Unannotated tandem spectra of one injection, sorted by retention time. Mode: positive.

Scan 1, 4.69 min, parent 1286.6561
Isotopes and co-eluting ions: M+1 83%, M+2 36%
DOMINANT: 104.107, 184.074, 524.372
MINOR: 506.361
TRACE: 125.000, 258.111, 341.305

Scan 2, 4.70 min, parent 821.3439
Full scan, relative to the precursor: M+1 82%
DOMINANT: 59.061
MINOR: 184.074

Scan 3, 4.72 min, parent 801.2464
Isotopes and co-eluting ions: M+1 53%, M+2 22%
DOMINANT: 184.073, 801.242
MAJOR: 57.961, 89.060

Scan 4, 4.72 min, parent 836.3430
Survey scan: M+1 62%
DOMINANT: 74.061
MINOR: 74.097
TRACE: 184.074

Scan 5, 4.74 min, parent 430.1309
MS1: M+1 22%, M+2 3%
DOMINANT: 97.011
MINOR: 430.132
TRACE: 215.055

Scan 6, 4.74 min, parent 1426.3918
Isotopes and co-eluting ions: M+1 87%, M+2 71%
DOMINANT: 167.056, 225.043, 239.095, 299.062, 355.071, 359.029
MAJOR: 149.045, 221.085, 285.010, 300.063, 360.028
MINOR: 168.056, 222.085, 226.044, 227.021, 240.097, 241.094, 281.052, 286.010, 301.060, 341.018, 344.977, 345.977, 356.071, 357.069, 361.028, 415.036, 416.038, 418.996, 429.091
TRACE: 227.043, 239.067, 268.981, 417.035, 419.998, 430.091

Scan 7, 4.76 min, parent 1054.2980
DOMINANT: 239.095, 299.062, 355.070, 359.029
MAJOR: 73.048, 91.058, 149.045, 167.056, 221.085, 225.043, 285.010
MINOR: 89.060, 227.022, 268.978, 281.052, 341.019, 344.975, 415.038, 418.997, 429.090
TRACE: 133.086, 267.002, 295.103, 321.918, 342.997, 373.080, 400.984, 526.342, 674.327, 997.580

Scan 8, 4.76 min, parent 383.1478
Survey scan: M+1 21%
DOMINANT: 383.148
MAJOR: 343.136
MINOR: 363.142
TRACE: 81.070, 210.090, 216.958, 360.030

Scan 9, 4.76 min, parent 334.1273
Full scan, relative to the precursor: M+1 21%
DOMINANT: 294.115, 314.121
MAJOR: 334.128
TRACE: 274.109

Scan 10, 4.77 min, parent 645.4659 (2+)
DOMINANT: 381.384
MAJOR: 89.060, 100.113, 133.086, 364.358
MINOR: 117.139, 177.112
TRACE: 102.068, 117.091, 217.938, 221.139

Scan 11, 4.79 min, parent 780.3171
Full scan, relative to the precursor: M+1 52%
DOMINANT: 135.081, 251.143, 255.102, 295.133
MAJOR: 509.196, 549.228
MINOR: 161.060, 211.112, 585.226, 625.260, 719.303, 763.293
TRACE: 55.908, 60.909, 107.050, 118.058, 121.029, 133.065, 277.938, 327.176, 345.183, 358.213, 461.247, 465.203, 505.238, 535.723, 701.801

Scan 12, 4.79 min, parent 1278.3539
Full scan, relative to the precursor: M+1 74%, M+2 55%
DOMINANT: 167.056, 225.043, 239.095, 299.062, 355.071, 359.029
MAJOR: 91.058, 149.045, 221.084, 285.009, 300.062, 356.070, 360.029
MINOR: 168.056, 222.086, 226.044, 227.021, 240.096, 241.094, 281.052, 286.010, 301.060, 341.019, 344.976, 357.069, 361.028, 415.037, 416.035, 417.034, 418.996, 429.088, 430.091, 712.310
TRACE: 239.067, 420.001, 712.155

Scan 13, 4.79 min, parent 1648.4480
DOMINANT: 167.056, 225.043, 239.095, 299.062, 359.029
MAJOR: 149.045, 221.084, 285.010, 300.063, 355.070
MINOR: 168.055, 222.084, 225.019, 226.043, 227.022, 240.096, 241.093, 281.052, 286.008, 301.061, 341.018, 344.977, 356.070, 357.068, 360.030, 361.026, 415.038, 418.995, 429.087, 712.420
TRACE: 227.043, 268.977, 342.996, 374.086, 416.038, 419.998

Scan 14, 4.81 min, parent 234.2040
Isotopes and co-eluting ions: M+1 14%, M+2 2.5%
DOMINANT: 234.204
TRACE: 73.029, 188.092, 215.092

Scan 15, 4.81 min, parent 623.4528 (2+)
DOMINANT: 89.060, 133.086
MAJOR: 177.112, 216.041
MINOR: 87.044, 97.102, 102.068, 117.091, 155.099, 199.126, 221.138, 315.136, 417.162
TRACE: 90.063, 92.416, 111.117, 124.081, 128.347, 131.071, 146.094, 184.074, 197.078, 240.521, 280.793, 301.633, 766.462, 768.247, 1012.898, 1129.197

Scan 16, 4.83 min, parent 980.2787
DOMINANT: 239.095, 299.062, 359.029
MAJOR: 73.047, 91.058, 149.045, 167.055, 225.043, 285.010, 355.070
MINOR: 221.084, 281.051, 341.019, 344.977, 415.036, 418.996, 429.089
TRACE: 227.023, 268.978, 283.031, 295.105, 313.112, 324.844, 324.985, 342.997, 400.983, 704.606

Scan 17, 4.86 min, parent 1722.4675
DOMINANT: 167.056, 225.043, 239.095, 299.062, 359.029
MAJOR: 149.045, 221.085, 285.010, 300.062, 355.070
MINOR: 216.537, 226.043, 227.022, 240.096, 241.093, 281.052, 295.102, 301.060, 341.018, 344.977, 356.071, 357.067, 360.028, 361.026, 415.035, 416.035, 418.995, 429.089
TRACE: 168.056, 216.563, 222.086, 283.030, 286.010, 345.978, 419.990, 430.091

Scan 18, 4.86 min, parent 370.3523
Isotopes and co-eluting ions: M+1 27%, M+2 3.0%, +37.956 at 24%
DOMINANT: 370.352
TRACE: 63.042, 81.053, 99.063, 296.315, 346.974, 352.340

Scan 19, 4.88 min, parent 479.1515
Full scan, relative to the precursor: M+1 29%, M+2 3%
DOMINANT: 97.011
MINOR: 479.151

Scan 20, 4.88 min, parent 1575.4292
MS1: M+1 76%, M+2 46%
DOMINANT: 167.056, 225.043, 239.095, 299.062, 359.028
MAJOR: 149.045, 218.842, 221.085, 226.045, 240.096, 285.009, 300.063, 355.070, 356.072, 360.030, 361.028
MINOR: 168.056, 222.084, 227.043, 241.093, 281.051, 286.012, 295.105, 301.061, 341.020, 344.976, 346.975, 357.071, 415.038, 416.041, 418.996, 429.086, 430.089, 431.093, 1314.674, 1389.630

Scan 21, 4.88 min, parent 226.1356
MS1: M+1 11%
DOMINANT: 226.136
TRACE: 81.070, 83.086, 93.070, 95.086, 107.086, 121.102, 131.085, 149.133, 151.088, 163.148, 173.133, 180.175, 184.089, 191.143, 208.125, 209.155, 215.153

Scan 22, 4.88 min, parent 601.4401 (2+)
DOMINANT: 89.060, 133.086
MAJOR: 177.112, 216.619
MINOR: 85.102, 87.045, 97.102, 102.068, 117.091, 131.070, 155.099, 221.139, 545.280
TRACE: 83.086, 109.102, 111.117, 118.741, 124.081, 165.360, 175.097, 183.302, 301.636, 488.003, 489.218

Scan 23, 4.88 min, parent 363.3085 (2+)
DOMINANT: 99.063, 120.102, 343.136
MAJOR: 57.071, 75.045, 89.060, 102.092, 121.106, 216.599, 251.046, 289.272
MINOR: 58.066, 60.673, 63.042, 69.071, 71.086, 81.053, 83.086, 85.102, 88.076, 95.086, 97.102, 103.096, 109.102, 111.117, 123.117, 132.102, 133.086, 216.624, 307.109, 319.304, 345.299

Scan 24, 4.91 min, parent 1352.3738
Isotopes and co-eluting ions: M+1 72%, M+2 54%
DOMINANT: 167.056, 225.043, 239.095, 299.062, 355.071, 359.029
MAJOR: 149.045, 216.153, 221.085, 285.009, 300.063, 356.070, 360.030
MINOR: 168.057, 222.087, 226.044, 227.021, 240.096, 241.094, 281.053, 286.012, 287.010, 295.104, 301.059, 341.020, 344.977, 357.068, 361.027, 415.040, 416.039, 418.995, 429.090, 430.091
TRACE: 419.998, 420.997, 431.087

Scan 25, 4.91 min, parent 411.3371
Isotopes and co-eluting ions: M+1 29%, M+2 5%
DOMINANT: 411.337
TRACE: 370.353

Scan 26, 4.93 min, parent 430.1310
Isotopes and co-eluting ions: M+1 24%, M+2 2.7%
DOMINANT: 97.011
MINOR: 430.131

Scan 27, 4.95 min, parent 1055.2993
DOMINANT: 73.048, 239.095, 299.062, 355.070, 359.029
MAJOR: 91.058, 149.045, 167.056, 221.085, 225.043, 285.010, 300.062, 356.071, 360.029
MINOR: 168.057, 226.044, 240.096, 281.053, 286.012, 341.017, 344.977, 345.978, 415.035, 416.036, 419.994, 429.088, 430.090
TRACE: 89.060, 222.085, 227.022, 268.979, 282.053, 295.103, 359.076, 401.989, 418.996

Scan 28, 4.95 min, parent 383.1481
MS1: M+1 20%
DOMINANT: 383.148
MAJOR: 343.136
MINOR: 363.142
TRACE: 81.070, 95.086, 109.102, 210.090, 216.938, 216.965, 360.029

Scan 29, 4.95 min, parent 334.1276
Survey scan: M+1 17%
DOMINANT: 294.115, 314.121
MAJOR: 334.128
TRACE: 274.109

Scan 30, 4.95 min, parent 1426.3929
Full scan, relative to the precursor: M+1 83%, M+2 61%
DOMINANT: 167.056, 225.043, 239.095, 299.062, 355.071, 359.029
MAJOR: 149.045, 221.085, 285.010, 300.064
MINOR: 168.056, 226.044, 227.021, 240.095, 241.093, 281.051, 286.010, 301.059, 301.682, 341.017, 344.977, 356.071, 357.069, 360.028, 361.027, 415.037, 416.036, 418.996, 419.997, 429.089, 431.090, 704.143
TRACE: 268.978, 295.103, 417.034, 430.091

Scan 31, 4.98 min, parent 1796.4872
DOMINANT: 167.056, 225.043, 239.095, 299.062, 359.030
MAJOR: 149.045, 221.085, 285.010, 355.070
MINOR: 226.044, 227.023, 240.096, 241.094, 268.978, 281.052, 286.011, 295.104, 300.062, 301.061, 301.627, 344.978, 345.979, 356.072, 357.069, 360.028, 361.025, 415.034, 418.995, 429.086, 712.622
TRACE: 222.085, 283.031, 341.020, 419.996, 430.087, 1341.124

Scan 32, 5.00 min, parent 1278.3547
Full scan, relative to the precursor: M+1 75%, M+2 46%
DOMINANT: 167.056, 225.043, 239.095, 299.062, 355.070, 359.029
MAJOR: 91.058, 149.045, 221.084, 240.096, 285.010, 300.063, 360.030
MINOR: 222.086, 226.044, 227.021, 227.043, 241.093, 281.051, 286.010, 295.105, 301.060, 341.016, 344.977, 356.071, 357.067, 361.028, 415.038, 416.036, 418.997, 429.090, 711.625
TRACE: 168.057, 268.980, 282.051, 417.034

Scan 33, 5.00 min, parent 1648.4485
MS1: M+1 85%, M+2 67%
DOMINANT: 167.056, 225.043, 239.095, 299.062, 359.029
MAJOR: 149.046, 221.085, 285.010, 300.062, 355.070
MINOR: 168.056, 222.085, 226.045, 227.021, 240.097, 241.092, 281.053, 286.010, 301.061, 341.017, 344.977, 345.974, 356.070, 357.067, 360.030, 361.027, 373.081, 415.038, 418.996, 419.994, 429.089, 709.409
TRACE: 268.979, 287.005, 313.114, 430.093

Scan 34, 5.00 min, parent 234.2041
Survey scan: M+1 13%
DOMINANT: 234.204
TRACE: 73.029, 188.093, 214.087

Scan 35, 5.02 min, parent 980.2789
DOMINANT: 239.095, 299.062, 355.070, 359.029
MAJOR: 73.047, 91.058, 149.045, 167.056, 221.084, 225.043, 285.010, 415.037
MINOR: 227.023, 281.052, 301.681, 341.019, 344.977, 418.996, 429.089
TRACE: 91.965, 133.904, 223.064, 268.979, 326.968, 342.996, 373.080, 400.983, 465.210, 475.003, 503.108, 704.146, 704.267

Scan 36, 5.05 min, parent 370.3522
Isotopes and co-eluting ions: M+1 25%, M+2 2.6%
DOMINANT: 370.352
TRACE: 63.042, 81.053, 99.063, 296.316, 352.344

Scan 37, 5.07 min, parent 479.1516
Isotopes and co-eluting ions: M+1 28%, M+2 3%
DOMINANT: 97.011
MINOR: 479.152

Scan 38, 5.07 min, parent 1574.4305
DOMINANT: 167.056, 225.043, 239.095, 299.062, 355.071, 359.029
MAJOR: 149.045, 221.085, 285.010, 300.062
MINOR: 218.829, 218.855, 222.085, 226.044, 227.021, 240.096, 241.093, 281.051, 283.029, 286.012, 295.102, 301.060, 341.017, 344.978, 345.976, 356.071, 357.070, 360.029, 361.027, 415.038, 418.996, 429.091
TRACE: 168.057, 416.040, 430.090, 1464.171

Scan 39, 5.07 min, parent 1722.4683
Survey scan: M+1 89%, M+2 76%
DOMINANT: 167.056, 225.043, 239.095, 299.062, 359.029
MAJOR: 149.045, 221.085, 285.010, 300.063, 355.070
MINOR: 168.056, 226.043, 227.022, 240.096, 241.094, 281.052, 286.010, 301.060, 301.680, 341.019, 344.977, 356.070, 357.070, 360.030, 361.027, 415.036, 418.996, 429.090
TRACE: 222.086, 287.009, 295.102, 303.022, 373.082, 400.983, 430.091, 703.261

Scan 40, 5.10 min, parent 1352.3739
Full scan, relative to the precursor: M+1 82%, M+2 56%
DOMINANT: 167.056, 225.043, 239.095, 299.062, 355.070, 359.029
MAJOR: 149.045, 221.085, 240.096, 285.010, 300.062, 356.070, 360.030
MINOR: 168.056, 222.084, 226.043, 227.022, 241.093, 281.052, 286.011, 287.007, 295.103, 301.061, 341.019, 344.976, 345.975, 357.068, 361.026, 415.035, 416.037, 418.995, 429.088, 430.090
TRACE: 282.051, 342.019, 419.997

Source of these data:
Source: Danio rerio
Mass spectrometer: Thermo Q Exactive HF-X Orbitrap
Genotype: tango2 mutant
Time: 4 weeks
Method: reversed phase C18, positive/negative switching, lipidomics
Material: muscle
Sample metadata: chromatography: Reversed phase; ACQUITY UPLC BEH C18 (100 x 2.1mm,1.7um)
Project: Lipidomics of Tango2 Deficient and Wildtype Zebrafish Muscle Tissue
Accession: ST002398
